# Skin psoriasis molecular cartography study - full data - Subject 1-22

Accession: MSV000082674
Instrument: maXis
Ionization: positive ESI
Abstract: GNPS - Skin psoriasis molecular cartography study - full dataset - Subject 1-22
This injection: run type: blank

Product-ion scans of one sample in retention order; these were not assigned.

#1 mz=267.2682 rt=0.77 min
83.0836 22
95.0876 100
97.0987 10
110.1057 32
111.1133 29
113.1343 23
118.0837 5
123.1180 40
124.0871 8
127.0719 30
127.1494 33
166.0761 28
184.8868 16
211.1481 26
220.8968 23
254.9434 36
262.8958 16
267.2651 25

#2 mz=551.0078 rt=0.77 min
95.0086 93
111.0473 58
115.9606 37
133.9763 54
151.9798 38
167.9380 39
184.9547 41
229.9298 60
247.9278 42
250.9100 49
295.0678 44
296.2916 42
298.3475 75
321.9235 100
340.9213 37
367.3367 43
380.2095 37
463.3410 51

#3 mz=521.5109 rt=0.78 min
95.0039 49
172.9989 64
195.0991 41
210.1458 47
226.9215 77
247.9263 40
248.9157 37
273.9275 47
308.9187 42
330.9761 76
339.9501 31
342.9195 45
402.9338 36
433.9347 37
498.4931 47
498.7242 50
499.0057 42
507.4956 100

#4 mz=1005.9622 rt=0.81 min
84.0743 7
238.9541 10
291.9228 5
472.9933 7
485.0189 6
565.9713 5
601.9184 6
622.9197 5
769.9391 6
770.0208 5
789.9548 9
881.9672 5
902.0085 4
922.0147 10
943.9946 59
944.9922 7
946.0368 6
1005.9586 100

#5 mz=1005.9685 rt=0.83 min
84.0802 31
86.0891 7
87.1021 9
309.9703 6
341.7281 6
433.9216 7
530.9636 7
565.9548 11
595.1852 6
671.8233 7
789.9692 7
790.0129 6
791.0036 9
903.0252 8
922.0146 19
943.9975 36
944.9858 12
1005.9698 100

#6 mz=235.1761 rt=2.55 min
155.0768 10
199.1169 67
206.9824 11
217.1024 100

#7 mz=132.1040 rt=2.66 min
86.0937 51
132.1013 100

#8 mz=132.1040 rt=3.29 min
86.0956 31
113.9690 18
132.1023 100

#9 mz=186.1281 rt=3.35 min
95.0164 13
109.1005 11
111.0759 14
114.9716 22
162.0423 22
163.1139 78
171.1052 27
180.0175 14
181.1298 30
186.1293 100

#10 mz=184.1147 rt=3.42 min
81.0718 22
97.9717 26
149.0963 12
159.9716 10
161.1008 71
179.1117 21
184.1137 100

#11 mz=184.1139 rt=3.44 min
96.0828 12
97.9730 15
115.0587 17
141.9590 9
143.8479 4
145.1018 19
159.9702 17
160.9640 10
161.0970 77
162.0976 8
163.0000 11
163.1059 18
179.1069 12
180.0199 13
181.1237 10
184.1164 100

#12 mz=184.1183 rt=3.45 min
143.0878 23
159.9783 12
160.9660 10
161.1018 72
163.1168 13
167.1069 11
184.1154 100

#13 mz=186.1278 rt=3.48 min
79.0228 10
99.0605 9
107.0495 17
122.0742 8
128.1020 7
145.1025 21
151.9807 9
161.0964 7
162.0047 14
162.0971 9
162.9012 6
163.1142 100
165.0045 9
181.1210 25
186.1298 28

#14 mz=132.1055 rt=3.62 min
86.0969 100
91.9056 5
114.9645 13

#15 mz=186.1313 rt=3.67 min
74.9842 4
127.0959 7
142.9907 9
143.0921 8
145.1015 29
163.1134 100
164.1191 12
178.0697 9
180.2112 7
181.1254 24
186.1324 95

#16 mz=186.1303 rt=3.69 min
93.0404 12
127.0993 5
140.0746 3
143.9945 6
145.1038 16
159.0044 7
159.0910 7
163.1146 100
163.8230 4
164.1183 8
169.0819 6
181.1218 28
182.1308 14
186.1335 48

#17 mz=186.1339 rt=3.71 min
103.0590 13
131.9781 14
145.1046 5
163.1136 99
164.1222 34
168.0650 9
181.1238 37
181.9470 17
182.1319 10
186.1316 100

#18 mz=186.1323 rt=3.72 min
93.0371 16
99.0682 14
127.0906 18
151.1078 13
163.1149 100
163.9450 11
164.2035 3
169.0853 18
181.1266 22

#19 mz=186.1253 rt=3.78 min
93.0324 7
101.0385 4
121.0656 5
127.0956 15
135.0865 5
142.0911 5
143.9632 6
144.9961 6
145.0510 8
145.1009 4
149.0620 3
163.0620 5
163.1158 100
164.1103 11
181.1258 27

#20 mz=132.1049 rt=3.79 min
90.9041 16
115.0006 13
132.1011 100

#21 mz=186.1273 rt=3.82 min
99.0629 7
117.9350 5
121.0709 7
127.0769 7
127.0984 11
135.0848 6
139.0945 7
145.1013 6
163.1150 100
163.1906 4
164.0739 8
164.1160 4
180.0185 7
181.1254 23
182.1268 12
186.1297 71

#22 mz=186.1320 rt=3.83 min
89.0393 10
121.0686 7
127.0768 9
128.0929 14
135.0856 8
139.0802 11
145.1034 33
163.1141 83
164.1144 10
181.1260 29
181.9518 8
182.1264 10
186.1321 100

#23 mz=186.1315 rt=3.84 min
86.0935 4
95.0185 5
99.0623 10
103.0591 4
118.9707 4
121.0660 6
125.9809 4
127.0980 14
143.9948 4
145.1062 8
159.0038 4
163.1136 100
164.0056 5
164.1164 7
170.0594 4
181.1277 29
183.1277 5
186.1303 68

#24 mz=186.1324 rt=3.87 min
75.0295 18
109.0682 13
121.0645 15
127.0945 20
128.0995 16
145.1032 64
146.1082 16
157.0579 12
163.1161 99
164.1138 13
174.9816 12
181.1254 81
186.1304 100

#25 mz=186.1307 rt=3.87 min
89.0416 7
107.0442 7
145.0999 14
146.1086 4
163.1148 100
163.9465 7
164.1169 7
165.1091 3
181.1248 36
182.1076 4
186.1298 81

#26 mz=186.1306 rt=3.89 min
89.0470 7
93.0381 6
96.0215 5
117.0752 5
120.9824 4
135.9905 6
145.1084 12
146.1072 10
163.1143 100
164.1218 13
165.1146 7
181.1275 43
186.1305 61

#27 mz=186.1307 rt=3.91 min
77.0108 5
79.0236 5
85.0482 5
124.0860 4
127.0928 9
128.0971 4
145.1053 31
163.1151 100
163.9415 5
164.0927 5
164.1154 11
177.0141 5
181.1244 29
186.1303 73

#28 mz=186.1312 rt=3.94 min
99.0604 11
127.0939 18
135.9462 6
145.1045 11
163.1151 100
164.1200 16
173.0959 5
180.0367 5
181.1266 29
186.1316 55

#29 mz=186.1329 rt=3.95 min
77.0049 4
127.0392 4
127.0913 16
128.9544 4
145.1020 27
163.1147 99
164.1221 16
181.1266 25
186.1292 100

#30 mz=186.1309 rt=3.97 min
95.0175 8
125.0970 8
135.0838 5
145.1031 17
147.0829 4
163.1165 100
164.1145 8
181.1217 24
181.9450 8
186.1294 90

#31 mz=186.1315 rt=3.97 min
75.0268 5
99.0597 5
107.0570 4
109.0637 3
114.9706 5
121.0672 4
127.0957 8
129.0724 4
145.1017 4
146.1087 4
163.1161 100
164.1233 9
168.1252 4
170.1136 6
181.1240 24
181.1605 4
182.1248 4
186.1312 46

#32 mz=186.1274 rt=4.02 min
98.9849 6
127.0932 10
128.0906 7
145.1018 11
163.1140 100
164.1189 6
181.1241 16
181.9447 4
186.1299 56

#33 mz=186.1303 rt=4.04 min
79.0215 6
89.0455 5
99.0715 4
127.0937 6
135.0802 5
145.1066 11
146.1084 4
160.8671 4
163.1144 70
163.9641 5
164.1167 26
165.1170 4
169.0984 7
177.1412 4
180.0168 4
181.1247 41
182.1382 4
186.1316 100

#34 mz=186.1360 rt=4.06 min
89.0438 5
94.0409 6
95.0152 4
97.0116 5
97.0324 6
107.0484 5
115.0555 9
127.0922 19
143.0867 4
145.1069 13
163.1138 100
164.1225 6
180.0276 4
181.1243 39
181.9578 8

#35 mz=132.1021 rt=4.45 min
86.0960 44
132.1040 100

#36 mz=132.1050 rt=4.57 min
86.0974 53
87.0995 21
90.9025 13
132.1032 100

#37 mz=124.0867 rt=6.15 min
113.9625 6
124.0874 100

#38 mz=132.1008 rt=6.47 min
86.0944 84
98.9865 7
132.1009 100

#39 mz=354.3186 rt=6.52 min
96.0143 12
117.0722 18
127.0946 10
147.0771 12
152.0070 11
199.0683 6
295.2796 9
313.2895 15
314.2869 11
328.8567 15
330.9386 9
331.3022 81
332.2895 12
333.3039 5
336.2081 6
349.3139 5
352.3182 8
354.3164 100

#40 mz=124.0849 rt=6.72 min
124.0398 35
124.0880 100
124.1796 2
124.2549 3
124.5214 2

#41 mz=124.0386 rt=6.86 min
84.0475 43
124.0383 100

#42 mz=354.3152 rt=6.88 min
118.0324 12
131.0956 8
150.0295 7
235.2414 6
245.2285 9
254.2681 8
263.1288 7
293.0934 11
293.2401 6
294.2717 7
297.1733 3
313.2878 6
314.2870 5
326.9393 3
331.2998 96
332.2894 6
333.2860 9
354.3171 100

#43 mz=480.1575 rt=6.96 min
167.0577 46
207.0318 26
223.0645 100
225.0427 24
241.2169 10
265.0129 10
281.0515 42
282.0530 11
297.0849 92
299.0602 95
329.1338 11
343.2154 14
355.0718 18
367.2083 12
371.1062 47
372.1067 17
373.0944 14
430.1036 14

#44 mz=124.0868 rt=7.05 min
123.0905 5
124.0337 19
124.0840 100
124.1767 3

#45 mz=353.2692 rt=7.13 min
75.0253 8
95.0192 14
101.0433 22
121.0704 11
207.2092 9
209.2251 12
223.2488 6
230.1466 13
239.2162 8
253.2879 8
259.2053 8
283.2456 7
313.2783 8
314.2896 9
331.3031 100
332.3018 29
349.3100 13
353.2716 49

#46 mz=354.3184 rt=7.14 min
99.0617 9
107.0505 6
117.0730 5
131.0895 11
168.1260 4
173.1457 4
175.1203 6
182.0540 3
255.1424 4
293.0754 5
313.2888 19
314.2984 8
331.3016 100
332.3123 17
333.2996 4
334.2998 5
335.1533 4
354.3165 66

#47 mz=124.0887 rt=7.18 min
107.0638 5
124.0871 100

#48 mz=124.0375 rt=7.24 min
123.0769 4
124.0417 18
124.0873 100

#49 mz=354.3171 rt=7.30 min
86.1027 6
97.0985 4
113.0291 4
113.0789 4
117.0730 12
147.0822 4
201.1654 5
253.1510 8
254.2324 5
255.3032 4
313.2915 19
314.2996 4
331.3021 100
332.3016 22
333.3022 6
333.3222 7
336.1611 4
354.3161 95

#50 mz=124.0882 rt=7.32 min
123.0898 3
124.0374 10
124.0863 100

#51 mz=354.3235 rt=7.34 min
77.0053 5
93.0361 4
95.0149 8
96.9246 5
97.1011 4
99.1189 4
117.0773 4
147.0883 4
149.0972 11
251.2779 4
262.2291 5
295.2843 5
313.2969 14
314.2984 6
331.3039 100
332.3037 26
349.3029 4
354.3182 64

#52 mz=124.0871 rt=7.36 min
107.0678 5
124.0880 100

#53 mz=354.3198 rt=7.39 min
95.0206 6
97.0459 4
111.1196 5
117.0744 4
128.0955 4
131.0830 5
133.0911 4
135.0782 4
197.1215 4
253.2800 5
269.2474 4
312.1750 5
313.2937 22
331.3014 100
332.3076 28
349.3107 7
350.3090 7
354.3195 78

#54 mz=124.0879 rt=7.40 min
123.0804 5
123.0912 4
124.0414 12
124.0877 100
124.1422 4

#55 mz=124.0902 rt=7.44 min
123.0999 3
124.0355 16
124.0894 100
124.1532 2

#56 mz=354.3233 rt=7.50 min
101.0430 5
117.0722 10
129.0755 11
131.0847 6
143.1687 5
147.0820 18
203.1787 7
211.0691 7
285.2680 6
289.2467 6
313.2942 13
314.2898 15
329.2897 6
331.3030 100
332.3008 31
349.3192 14
350.3290 7
351.3142 7

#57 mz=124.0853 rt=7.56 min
83.0606 3
116.9710 4
124.0869 100

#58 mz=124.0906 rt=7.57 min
123.0910 16
124.0371 17
124.0863 100
124.2854 1
124.3135 3
124.4058 2

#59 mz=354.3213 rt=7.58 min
87.0284 4
95.0122 4
103.0580 4
113.0807 4
131.0691 3
145.1115 5
168.0413 3
205.1597 4
209.0892 4
234.1797 3
271.2368 4
295.2838 11
313.2966 20
314.2823 7
331.3043 100
332.3007 15
349.3147 20
354.3184 92

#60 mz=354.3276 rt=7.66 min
95.0177 9
99.0648 10
117.0729 11
118.0766 4
119.0531 5
121.0679 5
121.0991 4
147.0844 9
149.0946 4
230.1552 4
295.2771 4
311.0805 4
313.2911 22
314.2943 5
331.3038 100
332.3026 28
349.3106 11
350.3141 6

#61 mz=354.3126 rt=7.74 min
75.0288 4
95.0142 6
99.0660 4
117.0735 14
120.0567 4
127.0920 5
131.0871 3
147.0866 7
159.1266 4
251.2764 4
253.0988 4
279.1717 4
283.2376 3
313.2919 23
314.2962 8
331.3026 100
332.3069 27
349.3143 5

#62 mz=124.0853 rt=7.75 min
123.0945 3
124.0398 6
124.0868 100
124.2691 1

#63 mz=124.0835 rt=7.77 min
123.0801 2
123.9630 3
124.0382 11
124.0868 100

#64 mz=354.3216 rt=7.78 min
79.0252 4
95.0143 5
109.0429 5
115.0569 5
117.0748 11
121.0726 5
129.0550 5
131.0880 15
132.0850 4
140.0680 4
143.0847 5
295.2782 6
311.2838 6
313.2932 28
331.3009 100
332.3043 16
349.3090 4
354.3178 70

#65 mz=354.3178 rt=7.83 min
85.1006 5
101.0701 4
113.0770 4
117.0780 6
125.1398 3
129.0738 4
131.0910 8
232.2215 3
313.2928 22
314.2991 3
331.3023 100
332.3120 31
333.3092 6
349.3165 5
354.3168 100

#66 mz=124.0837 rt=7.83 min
123.0892 4
124.0360 11
124.0871 100
124.1523 1

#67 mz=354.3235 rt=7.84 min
95.0130 4
117.0713 5
121.0706 6
128.0966 3
147.0802 5
251.2789 3
313.2889 19
314.2959 4
331.3006 100
332.3062 22
349.3110 11
354.3188 76

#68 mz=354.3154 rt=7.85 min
77.0073 4
99.0619 12
107.0506 5
113.0779 4
115.0583 5
117.0742 4
120.0544 4
147.0868 4
169.1175 3
266.1613 3
287.2437 6
313.2956 38
314.3006 7
315.3019 4
331.3056 100
332.3104 13
333.3070 12
354.3182 92

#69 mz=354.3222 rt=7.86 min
97.1042 5
99.0642 12
114.0795 4
135.0808 9
139.0749 4
147.0912 6
173.1394 5
205.1553 4
275.2413 4
313.2971 10
314.2984 8
331.3014 100
332.3036 22
333.3091 5
348.3110 4
349.3186 8
350.3134 4
354.3203 72

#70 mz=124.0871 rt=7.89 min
116.9761 2
124.0868 100

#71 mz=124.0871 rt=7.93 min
123.0907 12
124.0355 12
124.0571 3
124.0860 100

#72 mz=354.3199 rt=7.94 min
95.0172 4
113.0735 3
117.0727 3
139.0740 3
313.2933 17
314.2921 6
315.3056 3
331.3029 100
332.3022 12
333.3011 10
349.3126 11
354.3181 72

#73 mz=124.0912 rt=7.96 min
123.0953 3
124.0369 14
124.0872 100

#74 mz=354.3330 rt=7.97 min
85.1004 4
97.1005 7
99.0643 11
111.1171 5
117.0733 8
123.0828 4
161.0955 5
178.1283 4
195.1366 4
253.2982 5
313.2956 19
314.3022 8
315.1625 4
330.2791 4
331.3037 100
332.3027 18
333.2980 6
349.2921 5
